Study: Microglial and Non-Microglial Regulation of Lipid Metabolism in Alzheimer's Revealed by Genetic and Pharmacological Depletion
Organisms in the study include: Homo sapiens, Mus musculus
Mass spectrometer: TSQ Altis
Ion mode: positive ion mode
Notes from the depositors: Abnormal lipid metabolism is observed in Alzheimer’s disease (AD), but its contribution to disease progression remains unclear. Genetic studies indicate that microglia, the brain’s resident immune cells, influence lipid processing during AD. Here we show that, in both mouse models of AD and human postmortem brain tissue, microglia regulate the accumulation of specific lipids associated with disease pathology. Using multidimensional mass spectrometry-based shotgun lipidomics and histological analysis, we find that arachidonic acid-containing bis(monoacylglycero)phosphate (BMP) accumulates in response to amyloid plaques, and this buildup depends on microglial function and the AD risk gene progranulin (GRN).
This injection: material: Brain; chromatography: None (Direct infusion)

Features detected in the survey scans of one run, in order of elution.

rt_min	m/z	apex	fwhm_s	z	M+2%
0.90	729.6	3.1e5	4	-	-
0.90	970.9	3.1e5	7	-	-
0.90	862.3	3.1e5	262	-	-
0.90	972.6	2.9e5	4	-	-
0.91	985.0	3.2e5	18	-	-
0.92	980.1	3.2e5	249	-	-
0.92	961.1	3.1e5	4	-	-
0.92	941.3	3.1e5	6	-	-
0.93	620.2	3.4e5	9	-	-
0.93	559.6	3.3e5	8	-	-
0.93	602.2	3.2e5	249	-	-
0.93	990.4	2.8e5	248	-	-
0.93	886.2	2.7e5	4	-	-
0.94	881.8	3.0e5	248	-	-
0.94	857.3	3.0e5	2	-	-
0.94	981.7	2.6e5	6	-	-
0.95	728.8	3.4e5	248	-	-
0.95	987.3	3.2e5	8	-	-
0.95	887.9	3.2e5	250	-	-
0.95	830.0	3.4e5	248	-	-
0.95	707.7	3.4e5	246	-	-
0.95	917.0	3.4e5	14	-	-
0.95	584.6	3.4e5	5	-	-
0.95	644.9	3.3e5	255	-	-
0.95	857.8	3.2e5	251	-	-
0.95	504.1	3.1e5	15	-	-
0.95	697.8	2.8e5	246	-	-
0.95	932.3	2.4e5	248	-	-
0.96	691.2	3.4e5	253	-	-
0.96	995.4	3.1e5	253	-	-
0.97	916.5	3.4e5	244	-	-
0.97	686.9	3.3e5	246	-	-
0.97	709.1	3.1e5	252	-	-
0.97	949.8	3.0e5	244	-	-
0.97	761.9	3.0e5	246	-	-
0.98	717.6	3.4e5	246	-	-
0.98	895.9	3.3e5	245	-	-
0.98	991.6	3.2e5	250	1	-
0.98	666.4	3.1e5	270	-	-
0.98	678.1	3.1e5	244	-	-
0.98	975.6	2.8e5	252	-	-
0.98	676.7	2.6e5	247	-	-
0.99	578.1	3.4e5	5	-	-
0.99	876.4	3.4e5	7	-	-
0.99	877.7	3.2e5	245	-	-
0.99	959.4	3.1e5	244	-	-
0.99	703.7	3.1e5	250	-	-
0.99	995.9	2.8e5	246	-	-
0.99	654.9	2.7e5	246	-	-
0.99	961.5	2.4e5	253	-	-
0.99	900.8	2.1e5	244	-	-
1.00	641.8	3.4e5	244	-	-
1.00	660.5	3.1e5	251	-	-
1.00	963.9	3.0e5	243	-	-
1.00	826.0	2.9e5	245	-	-
1.00	984.8	2.9e5	244	-	-
1.00	925.5	2.8e5	245	-	-
1.00	665.7	2.7e5	243	-	-
1.00	956.7	2.4e5	247	-	-
1.00	980.5	1.8e5	251	-	-
1.00	657.8	3.4e5	243	-	-
1.00	728.3	3.3e5	247	-	-
1.00	958.0	3.1e5	242	-	-
1.00	881.1	3.0e5	244	-	-
1.00	942.9	2.8e5	243	-	-
5.06	624.2	3.0e5	12	-	-
5.06	601.6	2.9e5	5	-	-
5.06	704.1	1.7e5	9	-	-
5.07	618.9	2.3e5	11	-	-
5.07	828.8	2.3e5	6	-	-
5.07	925.0	1.5e5	10	-	-
5.08	831.1	2.6e5	14	-	-
5.08	726.9	1.9e5	11	-	-
5.08	872.7	1.8e5	6	-	-
5.10	857.3	3.1e5	6	-	-
5.10	720.9	2.2e5	253	-	-
5.10	707.0	2.1e5	250	-	-
5.10	876.1	1.7e5	12	-	-
5.11	698.5	2.7e5	12	-	-
5.11	801.7	2.3e5	13	-	-
5.11	844.7	2.3e5	5	-	-
5.11	876.6	2.0e5	249	-	-
5.11	889.0	1.5e5	13	-	-
5.12	667.0	2.1e5	10	-	-
5.12	822.0	2.1e5	5	-	-
5.12	851.7	1.9e5	4	-	-
5.12	995.0	1.3e5	10	-	-
5.12	863.7	1.3e5	10	-	-
5.14	618.0	2.0e5	6	-	-
5.14	629.7	2.0e5	10	-	-
5.14	728.5	2.0e5	6	-	-
5.14	966.9	1.2e5	15	-	-
5.14	911.0	1.1e5	8	-	-
5.15	704.7	2.3e5	12	-	-
5.15	661.1	2.1e5	6	-	-
5.15	998.9	1.5e5	9	-	-
5.15	985.1	1.4e5	9	-	-
5.16	844.5	2.3e5	5	-	-
5.16	914.8	2.3e5	22	-	-
5.16	941.8	1.8e5	14	-	-
